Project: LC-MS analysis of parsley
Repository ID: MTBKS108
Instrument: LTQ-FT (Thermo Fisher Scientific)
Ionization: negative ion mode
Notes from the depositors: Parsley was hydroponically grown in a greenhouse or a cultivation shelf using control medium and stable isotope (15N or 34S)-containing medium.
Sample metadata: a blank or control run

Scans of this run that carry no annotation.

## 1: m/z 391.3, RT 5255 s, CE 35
<mz_array>299.2 327.3 333.1 337.3 345.3 346.8 355.0 373.3 374.4 375.4</mz_array>
<intensity_array>21 193 26 88 1000 29 23 332 80 26</intensity_array>

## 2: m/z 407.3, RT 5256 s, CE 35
<mz_array>329.4 343.4 361.1 389.3</mz_array>
<intensity_array>25 91 27 1000</intensity_array>

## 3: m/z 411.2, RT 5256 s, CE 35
<mz_array>149.2 196.8 213.5 218.9 226.1 277.3 281.4 295.3 320.5 321.4 325.2 326.8 339.3 341.1 342.7 349.3 352.7 355.3 357.3 359.1 365.0 367.3 368.0 370.9 374.3 375.1 384.9 390.7 391.3 392.6 393.3 395.1 396.3</mz_array>
<intensity_array>26 23 26 86 22 109 154 81 34 134 46 76 1000 59 75 54 332 218 238 88 184 690 193 29 224 140 56 103 76 669 209 222 107</intensity_array>

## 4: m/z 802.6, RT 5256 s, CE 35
<mz_array>280.7 343.4 615.7 619.2 672.6 713.7 729.8 735.3 742.5 743.6 744.6 748.0 757.5 778.3 782.9 785.0 786.4 795.0 798.7 802.8</mz_array>
<intensity_array>77 39 33 25 252 143 36 25 435 1000 77 108 52 62 33 315 26 135 44 77</intensity_array>

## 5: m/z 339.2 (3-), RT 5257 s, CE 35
<mz_array>183.0 243.7 245.4 271.2 285.2 295.2 303.8 317.9 321.3 322.1 323.3</mz_array>
<intensity_array>104 32 45 82 49 68 33 44 1000 35 355</intensity_array>

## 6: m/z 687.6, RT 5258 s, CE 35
<mz_array>343.9 381.4 413.5 431.5 461.7 531.0 559.1 591.7 595.1 602.5 614.6 625.8 641.7 643.0 654.5 670.0 670.9 671.7 673.0 687.8</mz_array>
<intensity_array>36 23 44 26 22 35 31 26 25 37 25 40 1000 59 47 70 131 34 28 63</intensity_array>

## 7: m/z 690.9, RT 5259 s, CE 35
<mz_array>419.5 435.2 436.8 452.7 467.8 501.2 549.4 581.1 582.6 597.1 601.5 619.3 623.2 626.9 630.9 633.1 636.3 643.8 644.9 646.4 647.7 652.5 654.6 655.5 672.5 673.5 678.0 690.6</mz_array>
<intensity_array>49 171 491 86 58 113 256 450 215 140 93 185 127 239 69 246 45 381 821 45 161 114 294 164 1000 215 97 440</intensity_array>

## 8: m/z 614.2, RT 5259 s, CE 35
<mz_array>280.7 283.8 374.9 382.3 410.4 411.4 499.3 511.3 513.0 518.1 532.5 534.9 541.4 546.2 567.4 568.3 569.4 570.9 590.6 596.0 596.7</mz_array>
<intensity_array>39 81 175 33 54 76 65 128 119 42 86 80 58 29 208 253 183 48 102 1000 177</intensity_array>

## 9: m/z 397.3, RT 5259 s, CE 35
<mz_array>251.2 313.5 343.4 353.3 355.1 361.4 379.2</mz_array>
<intensity_array>1000 26 177 119 24 26 185</intensity_array>

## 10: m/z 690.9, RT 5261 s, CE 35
<mz_array>288.2 299.4 302.3 336.6 348.2 379.3 391.1 396.5 405.2 466.8 562.7 579.0 582.3 583.2 595.3 607.3 611.9 633.3 643.7 644.9 646.3 647.4 653.3 657.4 662.8 671.0 672.9 673.7 674.7 677.1 683.0 690.6</mz_array>
<intensity_array>152 41 152 109 145 131 66 70 28 141 62 69 155 129 92 226 95 44 56 483 135 185 60 193 143 38 1000 421 127 246 141 499</intensity_array>

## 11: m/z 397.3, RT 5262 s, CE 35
<mz_array>247.1 251.1 275.2 325.4 335.3 343.4 353.2 361.3 379.3 380.0</mz_array>
<intensity_array>30 1000 56 56 28 101 120 27 228 88</intensity_array>

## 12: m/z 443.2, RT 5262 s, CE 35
<mz_array>149.2 190.7 197.3 251.3 257.2 259.3 277.2 283.5 301.1 311.5 313.3 317.4 321.3 331.1 337.3 353.3 355.1 359.3 370.7 374.9 381.3 382.6 383.3 387.4 388.8 389.5 397.3 398.1 399.2 400.1 407.8 415.6 425.3 426.1 434.6 443.2</mz_array>
<intensity_array>28 33 47 26 44 57 84 85 33 30 29 101 100 35 96 358 76 33 88 51 66 67 29 1000 66 180 270 47 56 89 90 47 579 97 87 40</intensity_array>

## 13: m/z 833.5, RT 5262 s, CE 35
<mz_array>255.0 259.8 279.5 293.1 296.9 391.4 409.5 415.4 553.5 561.6 571.5 625.0 666.6 697.4 721.5 735.9 742.6 753.6 765.4 769.2 777.4 787.3 789.9 790.6 797.5 801.7 815.5 816.3 817.7 818.8</mz_array>
<intensity_array>530 93 221 290 343 221 375 289 441 153 665 1000 106 227 107 99 62 706 142 87 212 815 44 344 415 200 141 99 284 99</intensity_array>

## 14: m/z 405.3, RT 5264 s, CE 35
<mz_array>257.3 261.3 322.9 337.2 341.3 345.3 359.2 361.7 366.4 367.1 369.3 377.6 387.3 389.5</mz_array>
<intensity_array>43 27 56 63 240 31 338 26 21 27 30 22 1000 193</intensity_array>

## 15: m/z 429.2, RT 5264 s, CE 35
<mz_array>175.9 177.0 183.4 223.2 230.9 241.0 255.3 257.1 263.4 269.4 279.4 295.2 309.4 321.3 323.2 325.3 339.3 340.3 341.2 343.5 353.3 355.4 356.1 357.3 359.5 369.4 370.1 371.2 381.6 383.3 385.8 387.8 400.9 411.2 412.4 413.3</mz_array>
<intensity_array>79 56 31 99 27 355 39 80 163 170 44 116 39 149 155 132 654 82 1000 196 62 158 141 221 65 193 160 91 107 463 231 62 22 713 158 108</intensity_array>

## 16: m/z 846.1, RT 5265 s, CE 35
<mz_array>338.6 513.3 514.5 515.2 516.3 560.1 707.9 727.0 741.5 748.7 749.5 759.5 763.3 769.0 777.6 780.5 782.1 785.9 799.9 801.7 807.7 809.0 809.8 814.8 817.3 828.4 829.3 830.4 831.8 841.8</mz_array>
<intensity_array>103 191 72 432 79 165 172 68 43 234 1000 55 295 73 391 51 461 277 77 621 199 263 242 285 55 432 265 72 133 139</intensity_array>

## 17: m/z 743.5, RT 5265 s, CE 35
<mz_array>255.4 256.4 277.4 278.3 279.2 280.1 389.7 391.3 413.4 414.5 464.4 489.4 506.8 508.3 509.4 531.2 561.3 567.1 619.0 658.0 675.0 681.1 683.9 691.2 699.2 725.4 727.1 728.7 736.5</mz_array>
<intensity_array>60 104 195 92 45 87 38 25 87 62 79 35 106 326 199 22 39 100 33 38 43 1000 42 23 69 99 181 59 46</intensity_array>

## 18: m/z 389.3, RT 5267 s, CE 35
<mz_array>343.4 371.3 372.4 373.4 374.4</mz_array>
<intensity_array>80 1000 155 99 36</intensity_array>

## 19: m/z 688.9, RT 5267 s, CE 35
<mz_array>281.2 331.2 446.4 581.2 626.0 642.6 643.3 644.4 670.5 680.4</mz_array>
<intensity_array>34 33 24 1000 32 361 62 20 24 22</intensity_array>

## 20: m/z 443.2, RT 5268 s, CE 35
<mz_array>152.0 183.1 213.0 223.4 225.4 229.9 237.3 267.3 269.2 277.1 293.5 295.6 311.4 313.6 337.2 339.6 353.4 355.4 359.0 369.4 370.9 375.3 375.9 384.4 387.4 388.6 389.6 397.4 399.5 407.2 412.3 414.2 415.4 425.3 425.9 427.7</mz_array>
<intensity_array>95 113 61 42 57 57 196 50 60 128 74 41 201 106 79 225 498 90 41 100 96 131 78 85 1000 86 88 361 351 63 47 83 83 384 109 61</intensity_array>

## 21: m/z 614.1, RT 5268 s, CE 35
<mz_array>245.5 317.4 333.4 342.1 344.0 384.2 405.7 439.5 469.2 479.2 497.2 516.4 524.2 525.3 529.3 556.4 567.2 568.0 569.4 570.4 575.1 577.3 584.5 595.5 596.6 597.3</mz_array>
<intensity_array>53 152 168 70 113 47 152 142 116 31 44 67 90 156 148 136 229 497 391 425 224 108 71 1000 122 64</intensity_array>

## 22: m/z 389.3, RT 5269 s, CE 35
<mz_array>343.3 371.4 372.4 373.4</mz_array>
<intensity_array>88 1000 243 133</intensity_array>

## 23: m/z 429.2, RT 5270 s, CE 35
<mz_array>146.7 155.1 179.2 213.2 227.2 246.2 252.0 263.3 293.2 323.5 325.9 328.5 337.5 339.3 341.2 342.9 345.1 351.1 355.5 374.6 382.3 383.1 384.9 385.6 386.4 391.0 392.9 394.2 399.5 401.0 410.4 411.3 412.6 413.2 414.5 415.3</mz_array>
<intensity_array>80 145 51 67 38 60 104 167 144 44 64 54 56 1000 912 179 48 48 149 46 153 206 689 40 38 84 114 52 83 114 281 403 272 281 178 151</intensity_array>

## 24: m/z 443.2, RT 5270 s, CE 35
<mz_array>127.2 131.0 165.2 183.1 204.8 209.7 237.3 247.4 255.2 258.9 267.4 269.6 283.3 293.1 307.1 335.4 337.2 349.5 353.4 355.9 357.1 361.2 371.3 375.1 380.5 387.5 389.6 397.2 399.2 405.4 409.1 413.7 414.7 415.8 425.0 426.0</mz_array>
<intensity_array>119 182 27 25 51 41 55 48 64 67 38 71 137 95 141 37 307 89 241 107 47 124 106 179 59 958 72 305 282 26 38 53 80 43 1000 169</intensity_array>

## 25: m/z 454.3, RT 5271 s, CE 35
<mz_array>200.9 407.5 408.5 417.7 419.3 435.9 436.7 439.4</mz_array>
<intensity_array>94 58 1000 21 34 93 53 38</intensity_array>

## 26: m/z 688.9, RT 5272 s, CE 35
<mz_array>431.2 560.6 581.1 604.8 620.2 627.0 642.6 669.7 670.5 688.8</mz_array>
<intensity_array>23 28 1000 22 25 68 247 45 68 49</intensity_array>

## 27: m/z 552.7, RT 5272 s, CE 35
<mz_array>203.8 205.1 220.0 220.7 221.9 223.7 324.1 365.1 409.5 425.2 436.2 454.2 456.3 457.3 462.0 464.2 480.2 484.2 489.1 494.1 506.4 507.2 508.3 514.2 515.3 516.3 519.4 535.2 537.0 553.0</mz_array>
<intensity_array>147 60 21 54 728 27 50 38 44 42 22 58 1000 185 40 72 30 69 27 29 169 73 238 173 26 233 29 151 52 131</intensity_array>

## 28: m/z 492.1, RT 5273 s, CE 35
<mz_array>260.6 445.3 446.0 448.2 449.4 454.2 455.4 456.3 473.5 475.3</mz_array>
<intensity_array>24 32 34 27 20 364 212 1000 35 33</intensity_array>

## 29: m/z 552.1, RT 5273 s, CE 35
<mz_array>166.7 203.8 219.7 221.8 286.9 325.3 438.7 443.1 454.4 455.4 456.3 462.4 479.3 480.2 481.4 488.1 489.5 497.9 505.9 507.2 507.9 514.2 516.2 524.1 525.7 533.4 534.2 552.0</mz_array>
<intensity_array>26 267 157 866 29 29 30 70 147 77 1000 42 189 28 26 51 22 70 132 187 157 86 496 28 25 61 271 51</intensity_array>

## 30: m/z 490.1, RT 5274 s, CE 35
<mz_array>399.4 443.2 444.3 445.1 452.4 454.3 471.5</mz_array>
<intensity_array>64 54 36 29 27 1000 43</intensity_array>

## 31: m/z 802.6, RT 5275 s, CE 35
<mz_array>596.3 685.1 690.4 704.5 706.0 712.4 722.4 724.5 737.8 742.6 744.4 748.5 756.4 774.6 783.0 784.2 802.7</mz_array>
<intensity_array>20 28 49 54 47 31 50 64 23 1000 50 21 198 43 41 101 37</intensity_array>

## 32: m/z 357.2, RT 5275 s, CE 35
<mz_array>173.2 187.1 213.3 215.1 227.1 229.2 241.1 255.3 257.3 271.4 285.2 287.3 295.3 297.3 299.3 301.3 313.2 315.4 323.3 339.3 341.3</mz_array>
<intensity_array>31 46 20 29 23 30 20 24 46 43 55 24 22 32 73 23 59 26 91 1000 173</intensity_array>

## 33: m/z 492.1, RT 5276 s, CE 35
<mz_array>194.0 221.0 301.2 420.2 445.5 447.4 448.2 450.4 453.4 454.4 455.4 456.3 457.5 473.7 474.4 476.7</mz_array>
<intensity_array>20 47 22 23 82 62 58 24 38 413 253 1000 41 144 56 22</intensity_array>

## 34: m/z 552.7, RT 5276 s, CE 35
<mz_array>166.9 203.8 219.8 221.8 253.1 282.4 312.8 329.5 339.4 362.9 389.4 410.1 425.3 430.8 456.2 457.3 461.3 462.2 464.6 478.0 478.7 479.6 494.2 496.5 504.2 506.1 507.1 508.2 509.6 514.4 516.2 517.2 533.0 534.2 535.0 552.7</mz_array>
<intensity_array>91 257 134 751 44 58 32 22 49 30 37 22 33 33 1000 66 56 38 38 44 107 38 95 28 25 68 259 218 98 119 240 31 36 173 167 111</intensity_array>

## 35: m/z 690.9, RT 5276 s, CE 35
<mz_array>331.1 582.3 583.1 603.2 607.0 609.7 613.2 616.4 617.6 626.9 627.6 644.8 646.4 652.3 654.3 661.9 672.4 673.2 674.0 675.7 682.6 687.3 689.1 690.8</mz_array>
<intensity_array>57 77 143 257 130 316 88 66 222 143 33 1000 62 260 53 135 374 65 125 47 274 85 59 173</intensity_array>

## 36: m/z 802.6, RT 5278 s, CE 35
<mz_array>410.1 458.5 471.0 483.5 687.0 705.6 715.3 719.5 722.6 742.5 756.5 764.3 780.9 783.3 785.9 787.0 788.7 802.7</mz_array>
<intensity_array>24 29 39 41 35 49 26 30 52 1000 52 34 104 61 67 37 24 62</intensity_array>

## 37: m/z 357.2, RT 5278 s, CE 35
<mz_array>171.1 185.2 187.0 201.1 229.2 241.2 243.1 245.2 271.4 285.3 297.4 299.3 311.1 313.3 315.3 323.4 339.3 341.0 341.6</mz_array>
<intensity_array>36 23 35 31 26 39 51 24 26 24 33 57 36 36 31 81 1000 50 55</intensity_array>

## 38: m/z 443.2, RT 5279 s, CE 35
<mz_array>213.2 231.2 235.3 241.1 253.4 255.3 259.1 267.1 311.4 313.3 327.5 335.4 337.5 353.4 355.4 357.2 369.4 371.3 372.3 387.3 388.7 389.4 396.7 397.5 398.4 399.3 407.4 408.9 412.4 413.2 414.1 415.5 424.6 425.2 426.1 427.3</mz_array>
<intensity_array>121 56 106 125 154 159 94 74 69 123 90 163 150 691 144 168 62 87 58 1000 271 143 219 300 141 315 264 241 69 146 71 138 125 516 207 167</intensity_array>

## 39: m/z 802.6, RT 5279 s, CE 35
<mz_array>458.1 553.0 602.1 691.4 699.2 716.3 742.5 743.6 744.3 755.4 757.4 763.1 767.8 774.7 786.1 787.0</mz_array>
<intensity_array>40 33 67 40 54 30 289 1000 31 123 173 69 339 31 80 40</intensity_array>

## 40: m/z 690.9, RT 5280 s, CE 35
<mz_array>227.0 301.3 360.1 387.3 405.0 421.0 437.8 500.5 507.0 549.6 566.3 581.0 582.2 583.0 585.6 587.2 595.2 601.6 620.8 622.3 625.1 630.0 638.3 643.8 644.8 646.4 650.2 654.4 655.4 662.9 664.6 672.3 673.0 673.6 681.8 690.8</mz_array>
<intensity_array>80 89 99 95 191 55 143 58 131 243 52 85 160 268 219 53 44 195 156 52 253 101 178 136 1000 59 167 52 122 150 137 399 58 210 134 857</intensity_array>
